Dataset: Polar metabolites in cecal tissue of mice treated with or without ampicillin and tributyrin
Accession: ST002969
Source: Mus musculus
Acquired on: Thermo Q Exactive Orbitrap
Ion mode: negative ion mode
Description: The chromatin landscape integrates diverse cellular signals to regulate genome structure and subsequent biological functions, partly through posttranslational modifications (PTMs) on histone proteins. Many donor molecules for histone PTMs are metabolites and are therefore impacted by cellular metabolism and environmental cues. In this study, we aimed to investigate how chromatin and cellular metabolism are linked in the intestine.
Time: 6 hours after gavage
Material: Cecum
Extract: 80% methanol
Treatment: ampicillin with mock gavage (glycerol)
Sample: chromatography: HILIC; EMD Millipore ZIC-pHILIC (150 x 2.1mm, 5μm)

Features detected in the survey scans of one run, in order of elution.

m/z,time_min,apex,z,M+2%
383.100,15.38,2.5e5,1,-
119.035,15.38,1.9e5,-,-
246.008,15.38,1.7e5,-,-
105.019,15.38,1.5e5,-,-
315.081,15.38,1.1e5,-,-
185.057,15.38,1.0e5,-,-
382.103,15.38,9.8e4,-,-
413.080,15.38,8.1e4,-,-
203.067,15.38,7.4e4,-,-
170.046,15.38,5.3e4,-,-
154.087,15.38,5.1e4,-,-
450.106,15.39,1.2e5,1,-
359.062,15.41,4.7e5,1,-
397.079,15.41,1.9e5,-,-
425.111,15.41,1.3e5,-,-
154.062,15.41,5.0e4,-,-
515.143,15.42,1.5e5,1,-
546.115,15.42,1.4e5,-,-
833.282,15.42,1.1e5,1,15
555.155,15.42,1.1e5,1,45
608.152,15.42,6.8e4,-,-
555.045,15.42,5.5e4,1,-
774.216,15.42,4.9e4,1,-
204.051,15.44,3.7e5,-,-
71.014,15.44,3.5e5,-,-
367.105,15.44,2.1e5,1,-
303.018,15.44,1.9e5,1,-
245.034,15.44,1.5e5,-,-
205.052,15.44,1.2e5,-,-
395.100,15.44,9.3e4,-,-
272.054,15.44,7.7e4,-,-
260.089,15.44,7.2e4,-,-
366.109,15.44,6.7e4,-,-
185.007,15.44,6.2e4,-,-
321.073,15.44,6.0e4,-,-
248.023,15.44,5.2e4,-,-
343.091,15.44,5.2e4,-,-
624.146,15.45,1.8e5,1,-
605.174,15.45,1.6e5,1,-
672.198,15.45,1.6e5,1,-
468.130,15.45,1.4e5,-,-
466.124,15.45,1.3e5,-,-
543.117,15.45,7.5e4,1,-
455.121,15.45,7.5e4,-,-
688.171,15.45,6.3e4,-,-
226.065,15.47,4.6e5,-,-
105.019,15.47,1.8e5,-,-
241.047,15.47,1.7e5,-,-
355.067,15.47,1.0e5,-,-
215.033,15.47,9.2e4,-,-
213.017,15.47,7.2e4,-,-
205.072,15.47,6.2e4,-,-
396.083,15.47,5.9e4,-,-
283.030,15.47,5.8e4,-,-
132.057,15.47,4.9e4,-,-
691.212,15.48,4.7e5,1,-
703.175,15.48,1.9e5,-,-
707.207,15.48,1.6e5,-,-
690.215,15.48,1.3e5,-,-
832.228,15.48,1.2e5,1,-
463.036,15.48,9.6e4,-,-
747.232,15.48,8.0e4,-,-
845.278,15.48,5.0e4,1,-
106.041,15.50,4.7e5,-,-
107.036,15.50,1.8e5,-,-
72.994,15.50,1.7e5,-,-
810.246,15.51,3.5e5,1,-
771.242,15.51,1.7e5,1,-
664.231,15.51,1.4e5,1,-
601.142,15.51,1.1e5,-,-
554.155,15.51,9.3e4,-,-
474.146,15.51,8.3e4,1,-
732.234,15.51,6.7e4,1,-
446.097,15.51,6.4e4,-,-
719.207,15.51,4.9e4,-,-
308.099,15.53,2.1e5,1,-
200.056,15.53,1.0e5,-,-
749.217,15.54,3.7e5,1,10
605.117,15.54,2.2e5,1,-
557.080,15.54,1.6e5,1,-
699.221,15.54,1.6e5,1,-
721.186,15.54,1.4e5,1,12
601.122,15.54,7.9e4,1,-
812.272,15.54,6.4e4,1,-
717.185,15.54,5.9e4,-,-
702.178,15.54,5.8e4,-,-
784.273,15.54,5.5e4,1,-
704.178,15.54,5.3e4,1,-
633.129,15.54,5.1e4,-,-
541.138,15.54,5.0e4,1,-
243.099,15.56,8.3e4,-,-
280.104,15.56,6.7e4,-,-
95.025,15.56,5.0e4,-,-
539.139,15.57,1.8e5,-,-
617.156,15.57,1.1e5,1,-
748.220,15.57,8.6e4,-,-
604.121,15.57,5.7e4,-,-
775.192,15.57,4.9e4,-,-
317.055,15.59,2.9e5,1,-
327.093,15.59,1.7e5,1,-
264.072,15.59,1.3e5,-,-
127.999,15.59,5.7e4,-,-
239.140,15.59,5.5e4,-,-
125.900,15.59,5.1e4,-,-
528.162,15.60,2.0e5,-,-
641.210,15.60,1.9e5,1,-
658.182,15.60,1.2e5,1,-
768.239,15.60,1.2e5,1,-
607.137,15.60,1.1e5,-,-
821.225,15.60,1.0e5,1,-
831.263,15.60,9.6e4,1,-
459.174,15.60,5.1e4,-,-
130.051,15.62,3.4e5,1,-
290.099,15.62,1.1e5,-,-
133.027,15.62,1.0e5,-,-
777.176,15.63,2.8e5,1,-
573.148,15.63,2.4e5,1,9
592.156,15.63,1.3e5,1,-
605.194,15.63,1.3e5,1,-
804.219,15.63,8.4e4,1,-
572.152,15.63,5.6e4,-,-
193.050,15.65,1.5e5,1,-
294.083,15.65,9.4e4,-,-
124.040,15.65,7.7e4,-,-
533.106,15.66,4.6e5,1,-
777.208,15.66,3.8e5,1,8
517.177,15.66,3.5e5,1,6
678.210,15.66,2.2e5,1,12
774.189,15.66,1.4e5,-,-
494.096,15.66,7.6e4,1,-
620.138,15.66,6.2e4,1,-
273.038,15.68,3.4e5,-,-
114.020,15.68,3.2e5,-,-
118.051,15.68,2.7e5,-,-
217.035,15.68,1.8e5,-,-
287.050,15.68,5.1e4,-,-
487.100,15.69,2.2e5,1,-
798.252,15.69,8.1e4,1,12
709.204,15.69,6.4e4,1,-
476.085,15.69,6.2e4,-,-
861.273,15.69,5.7e4,1,-
226.036,15.71,2.2e5,-,-
564.187,15.72,1.9e5,1,-
454.088,15.72,1.8e5,-,-
177.040,15.74,2.0e5,-,-
300.049,15.77,1.4e5,-,-
304.044,15.77,1.3e5,-,-
452.135,15.78,1.9e5,1,-
455.152,15.78,1.2e5,1,-
689.192,15.78,1.0e5,1,-
445.052,15.78,8.9e4,-,-
346.055,15.80,6.9e4,-,-
453.070,15.81,2.6e5,-,-
478.090,15.81,1.9e5,1,-
733.182,15.81,5.0e4,1,-
274.104,15.84,7.3e4,-,-
837.229,15.84,1.5e5,1,10
472.063,15.84,8.3e4,1,13
827.198,15.84,7.9e4,1,-
78.959,15.87,5.1e5,-,-
111.009,15.87,4.5e5,-,-
363.034,15.87,4.4e5,1,-
229.012,15.87,3.5e5,1,-
381.044,15.87,2.5e5,1,14
197.003,15.87,1.1e5,-,-
142.051,15.87,1.0e5,-,-
203.067,15.87,8.4e4,-,-
186.041,15.87,6.5e4,-,-
247.039,15.87,5.2e4,-,-
663.049,15.87,4.7e5,1,6
452.073,15.87,7.0e4,-,-
80.975,15.90,6.0e4,-,-
178.978,15.90,5.9e4,-,-
154.999,15.90,5.3e4,-,-
470.038,15.90,7.1e4,1,-
463.098,15.90,6.6e4,1,-
630.113,15.90,6.5e4,1,-
159.030,15.93,1.6e5,-,-
291.083,15.93,1.2e5,-,-
553.048,15.94,1.2e5,1,-
598.036,15.94,7.1e4,1,-
106.041,15.96,3.7e5,-,-
290.034,15.96,1.1e5,-,-
156.030,15.96,7.7e4,-,-
529.118,15.97,4.1e5,1,6
515.056,15.97,4.0e5,1,4
750.059,15.97,2.3e5,1,-
533.066,15.97,2.1e5,-,-
622.060,15.97,1.7e5,1,5
531.051,15.97,1.4e5,1,-
853.052,15.97,1.2e5,1,11
582.075,15.97,9.9e4,-,-
615.120,15.97,8.1e4,1,17
448.004,15.97,6.7e4,-,-
640.071,15.97,6.0e4,1,-
258.038,15.99,4.9e5,1,-
316.034,15.99,2.4e5,1,6
681.140,16.00,3.5e5,1,7
549.133,16.00,8.8e4,1,-
659.041,16.00,6.0e4,-,-
784.134,16.00,5.6e4,1,-
567.142,16.00,5.5e4,-,-
587.124,16.00,5.2e4,1,-
166.015,16.02,1.5e5,-,-
72.994,16.02,1.4e5,-,-
105.019,16.02,1.4e5,-,-
361.018,16.02,1.0e5,-,-
341.004,16.02,6.0e4,-,-
299.027,16.02,5.7e4,-,-
202.036,16.02,5.2e4,-,-
189.052,16.02,5.1e4,-,-
260.089,16.02,5.1e4,-,-
493.027,16.03,3.0e5,1,-
557.117,16.03,2.4e5,-,-
548.060,16.03,2.2e5,1,-
556.120,16.03,6.7e4,-,-
504.078,16.03,6.0e4,-,-
461.078,16.03,6.0e4,-,-
574.133,16.03,5.4e4,-,-
656.135,16.03,5.3e4,-,-
171.041,16.06,3.3e5,-,-
122.025,16.06,1.9e5,-,-
637.058,16.06,4.0e5,1,6
723.201,16.06,3.8e5,1,10
575.128,16.06,2.8e5,1,7
534.065,16.06,2.6e5,1,5
561.148,16.06,1.7e5,1,-
848.094,16.06,1.2e5,1,-
572.116,16.06,9.9e4,-,-
745.101,16.06,6.1e4,1,-
715.216,16.06,5.1e4,1,-
115.044,16.09,1.6e5,-,-
226.019,16.09,1.2e5,-,-
232.010,16.09,1.0e5,-,-
394.021,16.09,5.6e4,-,-
79.957,16.09,5.0e4,-,-
527.102,16.09,3.5e5,1,-
573.112,16.09,3.4e5,1,-
582.135,16.09,2.9e5,1,-
602.163,16.09,2.7e5,-,-
722.205,16.09,1.0e5,-,-
541.160,16.09,8.9e4,1,-
454.572,16.09,8.7e4,-,-
865.118,16.09,6.6e4,-,-
443.047,16.09,5.2e4,-,-
124.007,16.12,4.7e5,-,-
168.991,16.12,4.4e5,-,-
211.026,16.12,2.0e5,-,-
102.970,16.12,8.4e4,-,-
568.140,16.12,4.0e5,1,4
613.051,16.12,1.2e5,1,-
654.082,16.12,6.4e4,-,-
225.027,16.15,1.8e5,1,34
286.003,16.15,1.1e5,-,-
124.965,16.15,1.0e5,-,-
176.936,16.15,8.9e4,-,-
92.007,16.15,5.9e4,-,-
338.988,16.15,5.7e4,-,-
501.031,16.15,1.9e5,1,-
725.160,16.15,1.2e5,1,-
779.176,16.15,8.8e4,-,-
614.091,16.15,5.3e4,-,-
72.995,16.18,2.2e5,-,-
289.995,16.18,1.9e5,-,-
91.029,16.18,5.8e4,-,-
125.900,16.18,5.3e4,-,-
817.110,16.18,1.9e5,1,7
632.072,16.18,1.7e5,1,-
623.203,16.18,9.9e4,1,-
714.197,16.18,9.0e4,-,-
515.119,16.18,8.8e4,1,58
460.086,16.18,8.1e4,-,-
662.158,16.18,8.0e4,1,-
529.061,16.18,5.9e4,-,-
659.151,16.18,5.0e4,-,-
126.031,16.21,2.9e5,-,-
118.999,16.21,5.1e4,-,-
351.047,16.21,5.0e4,-,-
605.117,16.21,2.4e5,-,-
824.176,16.21,1.2e5,1,-
75.009,16.24,3.5e5,-,-
107.036,16.24,2.6e5,-,-
110.036,16.24,1.2e5,-,-
145.052,16.24,1.1e5,-,-
132.057,16.24,1.0e5,-,-
136.052,16.24,6.7e4,-,-
91.030,16.24,5.8e4,-,-
558.078,16.24,2.3e5,1,-
552.145,16.24,2.2e5,-,-
773.120,16.24,1.3e5,1,-
559.132,16.24,1.0e5,1,-
454.062,16.24,9.3e4,-,-
577.199,16.24,7.4e4,1,-
462.092,16.24,6.7e4,-,-
604.123,16.24,6.2e4,-,-
769.111,16.24,5.9e4,1,-
347.040,16.27,4.9e5,1,-
146.028,16.27,7.2e4,-,-
219.978,16.27,7.1e4,-,-
278.034,16.27,5.2e4,-,-
163.040,16.27,5.0e4,-,-
441.069,16.27,1.4e5,-,-
562.083,16.27,1.2e5,1,-
534.093,16.27,6.8e4,-,-
387.114,16.30,4.3e5,1,-
115.044,16.30,3.9e5,-,-
190.018,16.30,3.4e5,-,-
359.062,16.30,3.1e5,1,-
294.083,16.30,3.0e5,1,-
90.028,16.30,2.1e5,-,-
68.051,16.30,1.6e5,-,-
222.008,16.30,1.5e5,-,-
194.025,16.30,9.5e4,-,-
341.109,16.30,8.7e4,-,-
191.997,16.30,7.9e4,-,-
167.997,16.30,6.3e4,-,-
71.054,16.30,4.9e4,-,-
72.995,16.33,9.1e4,-,-
189.004,16.33,7.6e4,-,-
470.151,16.33,8.7e4,1,-
561.091,16.33,5.8e4,-,-
538.118,16.33,5.7e4,-,-
120.012,16.36,5.2e4,-,-
548.184,16.36,1.0e5,1,-
502.178,16.36,7.9e4,1,-
223.046,16.39,4.7e5,1,-
281.031,16.39,7.5e4,-,-
239.034,16.39,7.1e4,-,-
482.128,16.40,2.1e5,-,-
467.091,16.40,1.0e5,1,5
485.102,16.40,6.2e4,1,-
571.129,16.40,5.1e4,1,-
103.040,16.42,1.5e5,-,-
192.023,16.42,5.5e4,-,-
89.941,16.42,4.9e4,-,-
806.234,16.43,2.2e5,1,9
494.096,16.43,7.5e4,1,-
201.052,16.45,8.5e4,-,-
476.085,16.46,8.6e4,-,-
767.247,16.46,5.7e4,1,-
319.115,16.48,2.1e5,1,-
131.035,16.48,1.3e5,-,-
231.027,16.48,8.4e4,-,-
207.999,16.48,6.7e4,-,-
233.078,16.48,6.6e4,-,-
185.007,16.48,6.5e4,-,-
160.025,16.52,1.5e5,-,-
399.046,16.52,1.0e5,1,-
57.034,16.52,6.5e4,-,-
253.050,16.52,6.3e4,-,-
249.007,16.52,5.0e4,-,-
644.181,16.52,5.0e4,1,10
291.072,16.55,9.5e4,1,-
318.029,16.55,6.3e4,-,-
97.004,16.55,5.1e4,-,-
128.010,16.58,4.1e5,-,-
126.031,16.58,4.0e5,-,-
194.997,16.58,2.8e5,1,-
106.041,16.58,2.0e5,-,-
221.060,16.58,1.1e5,-,-
237.989,16.58,1.1e5,-,-
107.036,16.58,4.9e4,-,-
483.126,16.59,2.2e5,1,7
459.032,16.59,8.4e4,1,-
445.020,16.59,4.9e4,-,-
254.913,16.61,8.3e4,-,-
170.997,16.61,5.3e4,-,-
663.049,16.62,1.4e5,1,6
326.989,16.65,2.3e5,-,-
72.995,16.65,2.1e5,-,-
334.879,16.65,8.4e4,-,-
216.928,16.65,5.3e4,-,-
489.042,16.65,1.1e5,1,-
439.055,16.65,8.3e4,1,-
611.170,16.65,5.3e4,-,-
322.044,16.68,3.5e5,-,-
96.961,16.68,1.9e5,-,-
166.018,16.68,8.5e4,-,-
196.895,16.68,8.0e4,-,-
97.001,16.68,7.6e4,-,-
314.905,16.68,6.4e4,-,-
174.947,16.68,6.2e4,-,-
480.982,16.68,3.0e5,1,4
512.823,16.68,1.8e5,1,4
454.977,16.68,5.2e4,-,-
610.800,16.68,4.9e4,-,-
356.999,16.71,2.4e5,1,-
124.007,16.71,2.2e5,-,-
210.008,16.71,1.8e5,-,-
142.975,16.71,1.1e5,-,-
111.971,16.71,9.1e4,-,-
178.940,16.71,5.3e4,-,-
699.116,16.71,1.9e5,1,8
488.877,16.71,5.3e4,-,-
797.093,16.71,5.2e4,-,-
536.210,16.71,5.1e4,1,-
103.999,16.74,2.0e5,-,-
195.992,16.74,7.6e4,-,-
96.938,16.74,7.3e4,-,-
519.052,16.74,1.4e5,1,-
